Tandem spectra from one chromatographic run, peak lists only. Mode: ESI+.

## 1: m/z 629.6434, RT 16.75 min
317.1929,100|318.2114,25|339.0559,15|351.3357,30|371.1913,16|373.2731,40|389.3672,13|404.1029,11|415.2356,43|449.1217,16|584.2371,20|584.8118,13|585.3787,21|598.3613,17|599.3207,14|610.3643,38|611.2598,29|612.3897,14

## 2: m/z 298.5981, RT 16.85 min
195.1775,56|240.2696,19|251.0779,52|253.1468,70|258.9263,24|261.2071,25|279.1155,83|281.1470,100|282.3030,42|295.1736,11

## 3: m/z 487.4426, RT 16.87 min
273.2401,19|305.0858,100|306.1096,21|315.1321,45|359.1632,33|425.1815,20|426.4081,23|429.2686,50|441.2929,52|442.5295,28|443.1413,41|445.2191,80|446.2472,42|467.3477,42|468.3406,21|469.2662,28|471.3270,65|485.3456,30

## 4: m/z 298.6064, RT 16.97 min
111.1170,64|133.0841,68|151.1450,12|180.0841,13|183.1452,13|212.9275,19|225.0861,44|226.2078,12|227.2079,12|247.1782,71|254.1901,55|256.1461,30|256.9596,18|268.0834,20|275.1780,100|279.0844,26|280.9597,37|282.1781,35

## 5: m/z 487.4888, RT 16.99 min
305.1879,72|315.1279,28|316.2155,11|319.1565,14|413.2531,12|429.2668,28|430.3053,17|441.2796,46|442.2813,10|443.2716,24|445.2528,100|446.2985,20|467.3620,13|468.2604,16|470.3757,10|471.3008,17|485.2825,21|485.5018,14

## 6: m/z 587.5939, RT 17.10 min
281.2577,10|295.2686,11|335.1623,100|336.1493,18|391.1505,11|393.2035,20|474.3054,52|475.2852,24|530.3068,98|531.2800,45|543.4138,16|547.3117,11|568.5499,18|569.2631,14|569.4679,17|570.5037,16|571.3593,17|576.7092,9

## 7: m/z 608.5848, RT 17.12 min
268.9111,25|355.0301,63|419.1896,25|435.1825,22|463.2755,22|467.2829,23|519.4719,31|529.4661,24|549.3232,27|551.3346,32|565.4108,23|571.3601,21|575.3809,25|580.3971,88|589.3926,46|590.3802,34|603.3801,49|606.3839,100

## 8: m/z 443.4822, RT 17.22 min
246.1470,10|257.1338,10|261.1351,100|270.1705,11|294.0531,11|298.3545,10|301.1555,15|345.0648,14|358.1643,11|385.2417,12|387.2475,12|397.2747,15|399.1762,17|400.4089,10|403.1239,19|424.2681,14|425.1989,22|441.2218,11

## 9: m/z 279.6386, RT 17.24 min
105.1021,10|107.0962,9|121.1155,23|123.0802,13|131.0623,18|135.0394,35|149.0266,38|154.0512,12|159.0493,16|167.0458,18|168.0575,18|169.0733,13|177.0449,33|191.1497,34|207.0979,11|208.0612,100|208.9992,21|263.1349,10

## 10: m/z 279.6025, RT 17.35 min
107.1204,7|109.1073,9|121.0884,20|131.1208,10|133.1140,7|135.1148,17|137.0690,17|145.0499,10|149.0846,26|155.0739,16|159.0224,12|167.0385,9|177.0491,20|181.0848,17|191.1208,8|208.0553,100|209.0782,26|247.1424,8

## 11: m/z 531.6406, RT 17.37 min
229.2118,14|349.1006,100|350.1582,23|399.2787,22|411.3268,19|469.3089,15|471.2859,20|484.3101,16|485.2272,64|486.3617,23|487.3053,24|489.1703,20|512.3215,25|513.2404,21|514.5073,22|515.2513,43|515.8367,15|529.4336,63

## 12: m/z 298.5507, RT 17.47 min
141.0831,14|159.0738,50|183.9907,26|197.1468,20|201.2093,35|219.2401,18|228.9276,20|251.0564,10|252.0446,48|252.9444,36|254.0837,24|262.8048,11|265.1183,72|267.2401,8|269.1472,18|279.0751,100|280.1782,21|281.0449,12

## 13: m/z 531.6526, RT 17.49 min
213.9516,10|277.1269,17|349.1076,100|411.2370,10|451.3677,10|464.8971,12|473.3554,21|485.3500,41|486.2213,10|487.2737,17|489.2661,28|490.4229,11|512.3374,17|513.3316,15|514.2346,15|514.5399,15|515.2996,34|529.3408,24

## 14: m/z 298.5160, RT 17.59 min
169.0219,39|182.1779,18|183.0531,21|186.9276,35|229.0532,47|239.0841,24|251.2085,50|252.8018,22|254.1459,19|261.1781,68|263.3032,33|273.7405,32|278.8027,100|279.0979,68|279.2174,30|280.3356,63|280.9586,23|283.0219,28

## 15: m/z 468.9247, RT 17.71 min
299.7606,20|328.1966,21|335.1355,22|337.1581,34|339.1290,100|341.1127,43|356.1935,28|391.2298,20|392.2369,37|393.3224,22|399.2877,21|406.2626,25|412.2729,33|413.2141,30|427.2980,27|428.2490,34|434.2548,25|452.3161,23

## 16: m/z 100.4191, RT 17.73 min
100.0240,54|100.5889,100

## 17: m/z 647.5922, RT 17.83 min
235.0449,14|273.0848,5|291.1388,8|329.1058,17|347.1613,16|385.1668,33|386.1669,7|441.2696,100|442.2933,35|514.2128,4|527.3713,5|535.2909,7|591.3400,41|592.3961,18|593.3728,4|601.5068,5|628.7464,4|630.5660,5

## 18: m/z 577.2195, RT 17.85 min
265.1846,18|336.1747,17|393.2133,21|414.6781,17|493.1158,15|518.3027,17|531.3527,48|534.2432,22|546.5867,19|551.5000,19|555.6642,15|560.3941,16|562.3459,18|563.2401,16|566.6646,16|567.9540,17|568.2814,38|575.4471,100

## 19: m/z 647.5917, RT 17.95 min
235.0550,8|273.0632,7|291.0690,13|329.1445,19|347.1887,20|385.2046,32|386.2640,8|441.2993,100|442.2706,35|535.3394,5|591.3057,49|592.3596,20|628.6661,5

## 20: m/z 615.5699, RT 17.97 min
203.1740,8|241.1406,9|339.2874,12|343.3640,10|489.3490,8|505.4185,10|517.4384,12|523.4334,42|534.1716,9|539.5115,12|541.5511,11|545.3276,10|559.4386,8|578.9684,9|591.4496,8|596.1722,8|597.4221,100|598.4434,55

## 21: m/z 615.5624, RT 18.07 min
335.2463,10|337.2595,17|379.3326,7|393.2703,7|421.2851,7|475.2356,7|489.3419,10|503.2387,7|505.4200,13|517.3409,6|523.4887,30|524.3563,8|531.3799,8|541.4095,17|597.4563,100|598.4380,29|599.4006,8|613.2581,6

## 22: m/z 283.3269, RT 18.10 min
149.1589,14|184.0288,100|201.9844,65|203.0186,82|212.0235,12|220.9643,37|221.9072,9|223.1882,18|226.1963,9|241.8574,20|247.2441,40|248.2366,11|259.8610,20|260.8668,10|263.2013,10|265.1970,49|278.7853,11|280.8615,12

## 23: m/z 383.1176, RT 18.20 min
283.0966,31|283.8948,100|299.9819,27|301.9687,31|302.7343,38|303.0998,31|303.9747,20|304.2116,20|304.8998,18|305.2570,19|321.1451,18|327.1071,17|335.1419,28|336.1033,33|361.4340,21|363.2382,26|365.2302,20|371.9962,20

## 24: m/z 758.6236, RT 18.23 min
576.4633,28|577.2645,7|577.5095,18|658.1968,6|664.2869,15|710.4767,13|712.3491,8|715.3141,7|717.8056,7|733.0742,8|736.1481,6|737.1343,7|737.5033,14|738.5750,100|739.5395,59|740.5161,14|741.5336,6|743.4790,6

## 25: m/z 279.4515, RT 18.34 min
107.1206,13|135.1239,20|149.0683,24|167.1418,14|173.0592,13|177.0926,16|180.0072,10|181.0650,26|191.0466,27|208.0820,100|209.1125,42|218.9478,20|258.0297,14|260.0201,15|260.3106,16|262.1036,12|264.0868,13|277.0059,21

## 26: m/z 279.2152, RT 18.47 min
121.0546,19|135.1553,14|149.1000,38|151.0723,17|163.0312,20|167.0379,15|176.9823,21|181.0189,19|191.1019,12|207.0957,25|208.0982,100|219.0783,36|243.1559,16|250.8134,15|257.9968,13|259.0381,24|275.9020,29|276.7777,24

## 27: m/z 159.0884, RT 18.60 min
112.9681,23|115.0233,59|141.9124,82|149.9273,100

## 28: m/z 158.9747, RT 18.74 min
113.0074,12|115.0210,10|126.9948,9|128.9058,11|139.9583,11|142.0399,34|147.9632,13|149.0036,28|149.9861,100

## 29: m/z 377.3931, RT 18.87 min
157.0959,37|159.1142,45|160.1319,11|171.0850,28|197.1267,28|223.1369,21|249.2092,24|250.1436,13|251.1730,100|252.1026,17|253.2445,27|293.2227,36|329.9133,12|332.8921,26|357.8654,11|361.2690,21|366.3902,17|372.9753,11

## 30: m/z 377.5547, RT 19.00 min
155.1338,11|157.0812,34|159.1053,45|171.0741,36|195.1454,16|197.1001,36|223.1382,11|249.1478,12|251.1685,100|252.1409,32|253.2075,27|293.2675,17|329.8214,14|330.9397,9|353.8058,9|359.2523,13|361.2407,11|361.7094,9

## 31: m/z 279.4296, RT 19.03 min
109.1143,26|121.1504,37|131.0586,20|135.1048,35|145.1568,36|149.0700,34|167.0842,25|177.1059,60|180.1187,19|208.0598,100|209.0640,40|218.9799,95|219.9963,32|245.7405,21|254.8683,20|259.8100,20|264.1208,20|276.7798,25

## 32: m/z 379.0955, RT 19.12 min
145.0802,29|157.1187,41|159.0979,68|171.0874,77|183.0992,20|185.1515,22|197.0840,28|199.1318,33|211.1601,16|213.1665,20|225.1678,18|251.1788,24|253.1844,100|267.2075,17|293.2162,30|295.1923,80|309.1753,60|334.1228,21

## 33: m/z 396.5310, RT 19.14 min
157.1278,16|211.1170,16|217.1574,22|251.1442,40|253.1823,55|255.0963,18|269.1693,33|271.1707,60|293.1614,13|311.2301,27|325.2787,16|337.2408,55|338.3738,25|363.3023,100|364.2944,37|377.2859,64|378.3204,63|379.3323,16

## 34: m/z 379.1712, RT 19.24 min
145.0686,27|155.0435,17|157.1015,26|159.1118,58|171.1155,42|185.1216,16|199.1719,22|213.1515,18|227.1771,15|239.1689,16|251.1168,33|253.1798,100|254.1994,15|255.1835,15|281.2120,15|295.2361,88|309.2239,48|310.2607,16

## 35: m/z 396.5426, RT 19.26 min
213.1425,31|251.2454,28|253.1709,77|269.2299,39|271.1639,72|283.1644,20|295.1903,21|299.2612,14|311.2415,39|337.2727,94|353.2107,19|363.3255,100|364.2733,68|377.2939,43|378.3154,41|379.1477,34|379.3547,34|381.3411,41

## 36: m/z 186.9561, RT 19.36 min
115.0103,100|128.9458,13|135.9301,47|141.0177,19|142.9628,34|144.0277,27|153.8031,10|155.0022,31|156.8089,11|158.9036,61|161.8655,18|163.8932,86|167.1813,10|181.0847,17

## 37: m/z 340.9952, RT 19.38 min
123.0987,69|135.1588,43|244.0844,34|257.2089,38|283.1469,44|285.2048,34|295.1484,59|305.9909,32|311.2573,30|312.0239,57|317.9307,39|319.7436,35|321.2275,36|322.1741,44|323.6787,30|330.8054,91|333.7157,100|335.7726,45

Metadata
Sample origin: Fungi
Mass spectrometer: amaZon X
Preparation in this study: Crude extracts of fungal strains in pure culture analysed by UPLC-ESI-MS/MS on an amaZon X ion trap.
Study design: Crude extracts of many fungal strains isolated from plant root endosphere were profiled by UPLC-ESI-MS/MS for chemotaxonomy. Each run is a different strain in pure culture.
Sample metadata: method: UPLC-ESI-MS/MS, amaZon X; setting: root endosphere isolate; material: crude extract of pure fungal culture
Dataset: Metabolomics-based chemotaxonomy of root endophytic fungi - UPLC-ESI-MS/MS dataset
